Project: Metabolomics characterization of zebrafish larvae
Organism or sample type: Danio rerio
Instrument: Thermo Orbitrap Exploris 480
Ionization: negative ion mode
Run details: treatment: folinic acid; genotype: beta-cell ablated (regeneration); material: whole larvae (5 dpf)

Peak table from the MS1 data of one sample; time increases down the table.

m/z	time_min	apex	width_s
270.207	2.18	3.5e5	7
294.081	2.18	1.8e5	8
345.022	2.18	1.5e5	3
79.958	2.18	1.5e5	7
295.134	2.18	1.1e5	6
202.091	2.18	9.6e4	22
325.238	2.18	9.1e4	9
442.190	2.18	7.2e4	7
258.153	2.18	6.8e4	3
91.030	2.18	5.5e4	8
389.091	2.20	1.9e5	5
778.420	2.20	7.4e4	3
163.113	2.20	6.2e4	3
301.121	2.21	5.7e5	8
199.170	2.21	5.4e5	8
587.359	2.21	1.2e5	3
267.197	2.21	1.2e5	7
154.471	2.21	1.2e5	5
171.998	2.21	1.0e5	4
365.269	2.21	9.5e4	11
309.207	2.21	8.7e4	8
355.264	2.21	8.2e4	8
173.007	2.21	7.6e4	3
311.223	2.22	6.2e5	8
299.202	2.22	6.0e5	7
136.892	2.22	4.2e5	14
241.217	2.22	4.1e5	9
227.997	2.22	4.1e5	5
313.181	2.22	4.1e5	6
299.259	2.22	3.6e5	6
577.374	2.22	3.4e5	6
445.280	2.22	2.9e5	8
305.249	2.22	2.9e5	9
220.147	2.22	2.5e5	5
246.081	2.22	2.5e5	8
213.186	2.22	2.4e5	8
257.176	2.22	1.9e5	5
249.186	2.22	1.7e5	10
370.133	2.22	1.6e5	4
389.068	2.22	1.5e5	6
337.188	2.22	1.4e5	9
376.054	2.22	1.3e5	4
322.239	2.22	1.2e5	8
246.008	2.22	1.2e5	5
307.954	2.22	1.1e5	3
767.486	2.22	1.1e5	10
141.017	2.22	1.1e5	16
180.034	2.22	1.1e5	3
193.124	2.22	1.0e5	7
341.233	2.22	5.9e4	5
189.052	2.23	5.9e5	7
260.060	2.23	4.8e5	5
164.074	2.23	3.0e5	8
351.221	2.23	2.1e5	7
185.155	2.23	1.8e5	8
194.046	2.23	1.7e5	5
100.934	2.23	1.6e5	7
388.156	2.23	1.5e5	7
215.165	2.23	1.4e5	6
403.066	2.23	1.2e5	7
144.923	2.23	1.1e5	8
519.203	2.23	8.8e4	3
794.505	2.23	7.4e4	8
353.161	2.23	6.6e4	4
137.892	2.23	5.6e4	10
555.272	2.24	6.1e5	5
325.202	2.24	6.0e5	8
431.265	2.24	3.1e5	8
299.242	2.24	1.8e5	7
630.485	2.24	1.6e5	6
264.091	2.24	1.6e5	8
321.063	2.24	1.4e5	5
209.096	2.24	1.1e5	10
599.287	2.24	1.0e5	7
429.249	2.24	8.9e4	11
164.035	2.24	8.4e4	5
375.052	2.25	6.2e5	6
291.160	2.25	5.6e5	7
545.279	2.25	5.0e5	5
104.025	2.25	3.6e5	54
256.065	2.25	3.6e5	5
207.139	2.25	2.4e5	7
295.155	2.25	2.3e5	6
399.006	2.25	2.1e5	4
244.138	2.25	1.8e5	5
350.161	2.25	1.8e5	5
281.176	2.25	1.7e5	10
359.167	2.25	1.6e5	8
309.041	2.25	1.4e5	4
297.207	2.25	1.2e5	7
339.181	2.25	1.2e5	6
153.982	2.25	1.1e5	5
485.068	2.25	1.0e5	12
312.226	2.25	1.0e5	8
243.160	2.25	8.9e4	11
793.503	2.25	8.5e4	5
160.935	2.25	7.7e4	10
484.237	2.25	7.6e4	11
289.181	2.25	6.4e4	14
378.196	2.25	5.8e4	8
315.197	2.26	4.6e5	5
211.134	2.26	4.6e5	7
323.186	2.26	4.0e5	7
236.096	2.26	3.8e5	5
197.097	2.26	3.6e5	3
225.150	2.26	3.6e5	7
434.266	2.26	3.4e5	5
221.082	2.26	2.4e5	5
115.004	2.26	2.1e5	6
93.021	2.26	1.9e5	33
371.066	2.26	1.9e5	5
440.211	2.26	1.9e5	7
132.827	2.26	1.8e5	5
301.238	2.26	1.7e5	8
129.019	2.26	1.7e5	4
285.126	2.26	1.2e5	6
327.253	2.26	1.1e5	7
369.192	2.26	1.0e5	5
253.181	2.26	9.9e4	11
210.150	2.26	8.1e4	4
394.227	2.26	7.4e4	11
311.150	2.26	6.8e4	4
215.554	2.26	5.4e4	5
114.934	2.26	5.4e4	10
241.057	2.28	5.7e5	9
290.050	2.28	4.8e5	5
233.155	2.28	4.7e5	7
388.180	2.28	4.5e5	7
356.172	2.28	3.8e5	6
234.081	2.28	3.6e5	9
293.049	2.28	3.3e5	4
279.160	2.28	3.3e5	8
307.192	2.28	2.9e5	7
297.171	2.28	2.6e5	10
366.193	2.28	2.5e5	12
241.108	2.28	2.1e5	8
307.155	2.28	1.8e5	5
324.254	2.28	1.7e5	17
621.401	2.28	1.5e5	6
177.092	2.28	1.2e5	8
281.212	2.28	1.1e5	8
392.211	2.28	1.1e5	16
434.131	2.28	1.0e5	6
738.465	2.28	1.0e5	5
112.988	2.28	9.8e4	16
285.171	2.28	9.8e4	14
159.065	2.28	9.5e4	5
132.823	2.28	9.1e4	6
613.302	2.28	9.0e4	3
668.402	2.28	8.1e4	4
235.134	2.28	7.4e4	7
227.093	2.28	7.2e4	3
543.263	2.28	6.9e4	5
277.145	2.28	6.0e4	8
212.101	2.28	5.4e4	9
282.066	2.29	2.3e5	6
193.087	2.29	2.2e5	9
225.025	2.29	2.0e5	12
195.103	2.29	2.0e5	7
167.038	2.29	1.9e5	9
267.160	2.29	1.7e5	12
447.064	2.29	1.5e5	9
267.071	2.29	1.3e5	6
623.415	2.29	9.9e4	5
356.084	2.29	8.6e4	5
237.150	2.29	7.6e4	13
419.050	2.29	5.7e4	5
88.004	2.30	5.1e5	63
299.044	2.30	1.5e5	6
266.070	2.30	1.4e5	5
213.092	2.30	9.1e4	7
152.035	2.30	8.6e4	5
179.108	2.30	8.0e4	7
94.005	2.30	7.5e4	23
183.103	2.31	6.1e5	6
437.241	2.31	5.3e5	7
311.186	2.31	4.2e5	10
224.027	2.31	3.7e5	12
269.176	2.31	2.5e5	11
166.040	2.31	2.4e5	9
298.047	2.31	2.4e5	6
191.108	2.31	2.2e5	18
220.088	2.31	2.2e5	5
374.046	2.31	1.5e5	10
153.128	2.31	1.3e5	6
162.914	2.31	1.2e5	7
415.234	2.31	1.1e5	10
372.166	2.31	1.1e5	7
201.150	2.31	1.0e5	4
234.158	2.31	1.0e5	6
219.103	2.31	6.2e4	5
219.175	2.31	5.6e4	6
292.123	2.32	6.1e5	7
347.996	2.32	3.6e5	5
110.976	2.32	3.1e5	5
173.495	2.32	2.7e5	5
138.020	2.32	2.1e5	5
317.212	2.32	2.0e5	9
151.113	2.32	1.5e5	5
315.012	2.32	1.5e5	7
284.195	2.32	1.4e5	10
257.212	2.32	1.4e5	6
616.277	2.32	1.3e5	5
248.166	2.32	1.3e5	5
315.058	2.32	1.0e5	5
80.002	2.32	9.4e4	8
379.118	2.32	9.2e4	4
147.019	2.32	7.8e4	34
367.197	2.32	7.0e4	10
227.165	2.33	3.7e5	10
316.122	2.33	2.4e5	5
146.966	2.33	2.1e5	7
209.118	2.33	1.5e5	5
554.203	2.33	1.1e5	7
118.043	2.33	8.9e4	3
517.283	2.33	6.5e4	5
326.114	2.33	5.9e4	5
458.222	2.33	5.4e4	8
241.145	2.34	6.0e5	8
852.482	2.34	5.6e5	5
158.061	2.34	5.5e5	9
428.184	2.34	5.0e5	5
211.098	2.34	4.4e5	10
373.045	2.34	4.3e5	7
332.038	2.34	3.5e5	7
243.197	2.34	3.2e5	5
199.134	2.34	2.8e5	12
182.046	2.34	2.7e5	5
431.184	2.34	2.5e5	5
448.174	2.34	2.2e5	4
330.138	2.34	1.9e5	4
119.035	2.34	1.8e5	30
337.250	2.34	1.8e5	7
149.010	2.34	1.6e5	9
221.118	2.34	1.5e5	5
155.071	2.34	1.5e5	11
179.071	2.34	1.4e5	6
401.218	2.34	1.3e5	10
785.638	2.34	1.3e5	13
196.134	2.34	1.3e5	4
268.040	2.34	1.2e5	5
97.723	2.34	1.2e5	3
158.994	2.34	1.2e5	7
167.108	2.34	1.2e5	6
390.196	2.34	1.2e5	16
754.604	2.34	1.1e5	9
280.122	2.34	1.1e5	6
299.187	2.34	1.1e5	8
315.254	2.34	1.1e5	7
299.223	2.34	1.1e5	6
466.229	2.34	1.0e5	4
199.098	2.34	8.7e4	12
454.051	2.34	8.7e4	7
266.103	2.34	8.6e4	3
315.127	2.34	8.5e4	11
158.127	2.34	8.2e4	5
483.273	2.34	8.0e4	5
251.071	2.34	7.8e4	4
205.160	2.34	7.8e4	6
244.985	2.34	7.7e4	12
252.161	2.34	7.4e4	6
480.244	2.34	7.2e4	5
352.177	2.34	7.0e4	5
235.098	2.34	6.9e4	7
316.140	2.34	6.5e4	3
162.982	2.34	6.3e4	12
745.503	2.34	6.0e4	8
225.113	2.34	5.4e4	10
403.234	2.35	4.4e5	8
249.088	2.35	3.8e5	5
252.088	2.35	2.5e5	3
231.008	2.35	2.4e5	12
97.612	2.35	2.3e5	3
336.149	2.35	2.1e5	6
156.963	2.35	1.8e5	5
719.465	2.35	1.5e5	12
452.214	2.35	1.3e5	7
475.234	2.35	1.3e5	5
226.145	2.35	1.1e5	4
784.634	2.35	1.0e5	12
188.952	2.35	1.0e5	5
243.087	2.35	9.6e4	5
332.117	2.35	7.9e4	7
323.173	2.35	7.2e4	5
190.949	2.35	7.2e4	10
149.024	2.35	7.1e4	9
333.207	2.35	6.6e4	18
284.150	2.35	5.7e4	7
444.188	2.37	5.7e5	4
328.043	2.37	5.3e5	5
755.607	2.37	3.3e5	7
263.023	2.37	2.7e5	5
186.544	2.37	1.3e5	5
327.218	2.37	8.9e4	21
338.164	2.37	7.1e4	5
299.150	2.37	6.6e4	8
395.244	2.37	6.6e4	5
215.129	2.37	6.1e4	7
202.091	2.37	5.8e4	8
291.110	2.37	5.5e4	4
192.067	2.38	4.2e5	5
173.025	2.38	1.1e5	4
268.155	2.38	8.7e4	7
247.544	2.38	6.1e4	4
234.045	2.38	5.7e4	5
339.265	2.38	5.3e4	4
220.065	2.39	5.8e5	8
255.160	2.39	3.8e5	12
216.031	2.39	2.9e5	5
187.134	2.39	2.0e5	5
418.261	2.39	1.0e5	4
153.982	2.39	9.6e4	14
374.164	2.39	8.3e4	7
249.023	2.39	7.2e4	7
178.051	2.40	1.9e5	7
211.046	2.40	1.3e5	5
307.264	2.40	1.3e5	11
400.143	2.40	9.6e4	6
169.048	2.40	6.4e4	4
121.030	2.41	5.1e5	7
241.039	2.41	3.9e5	5
306.138	2.41	3.6e5	7
364.180	2.41	2.6e5	13
208.047	2.41	2.3e5	5
253.075	2.41	1.9e5	5
225.062	2.41	1.9e5	6
397.187	2.41	1.6e5	5
444.275	2.41	1.3e5	8
378.195	2.41	1.2e5	9
300.026	2.41	1.2e5	5
164.035	2.41	1.1e5	5
678.297	2.41	8.2e4	5
771.517	2.41	8.1e4	11
301.023	2.41	7.4e4	5
371.125	2.41	6.8e4	5
182.119	2.41	5.8e4	5
507.202	2.41	5.7e4	6
216.023	2.41	5.4e4	27
299.027	2.42	6.1e5	5
144.046	2.42	4.1e5	5
285.207	2.42	3.7e5	9
269.249	2.42	3.2e5	17
503.208	2.42	2.6e5	7
420.116	2.42	1.1e5	5
225.008	2.42	1.1e5	11
240.045	2.42	1.0e5	5
229.181	2.42	9.6e4	6
380.033	2.42	9.4e4	4
135.045	2.42	7.8e4	3
287.045	2.42	7.1e4	4
210.552	2.42	6.5e4	5
144.923	2.42	6.4e4	7
294.138	2.43	6.1e5	13
127.001	2.43	6.0e5	5
318.022	2.43	4.2e5	5
417.229	2.43	2.2e5	5
150.002	2.43	2.1e5	5
354.059	2.43	1.7e5	5
426.216	2.43	8.9e4	5
795.517	2.43	8.0e4	10
313.011	2.43	7.5e4	3
318.174	2.43	6.5e4	6
136.017	2.43	6.2e4	6
248.060	2.43	5.9e4	12
308.154	2.45	5.7e5	7
154.991	2.45	3.9e5	5
146.025	2.45	3.8e5	5
133.992	2.45	2.2e5	7
830.497	2.45	1.4e5	7
156.987	2.45	1.2e5	5
444.080	2.45	1.1e5	4
489.192	2.45	1.1e5	6
327.959	2.45	8.6e4	4
223.076	2.45	8.1e4	8
396.276	2.45	6.6e4	7
160.893	2.45	6.0e4	15
285.134	2.45	6.0e4	6
197.082	2.45	5.8e4	5
281.097	2.46	1.6e5	5
387.202	2.46	1.4e5	9
206.155	2.46	1.1e5	16
201.113	2.46	1.1e5	7
561.379	2.46	6.4e4	5
254.096	2.46	5.4e4	5
425.182	2.47	2.6e5	5
422.076	2.47	1.8e5	5
279.042	2.47	1.5e5	3
315.099	2.47	9.6e4	3
357.222	2.47	7.5e4	5
291.135	2.47	6.9e4	3
214.029	2.48	4.6e5	5
281.060	2.48	4.0e5	5
407.274	2.48	3.3e5	5
498.290	2.48	3.1e5	5
362.164	2.48	2.5e5	4
135.895	2.48	2.0e5	9
334.133	2.48	1.2e5	15
395.208	2.48	1.0e5	5
535.197	2.48	8.4e4	5
284.035	2.48	8.2e4	9
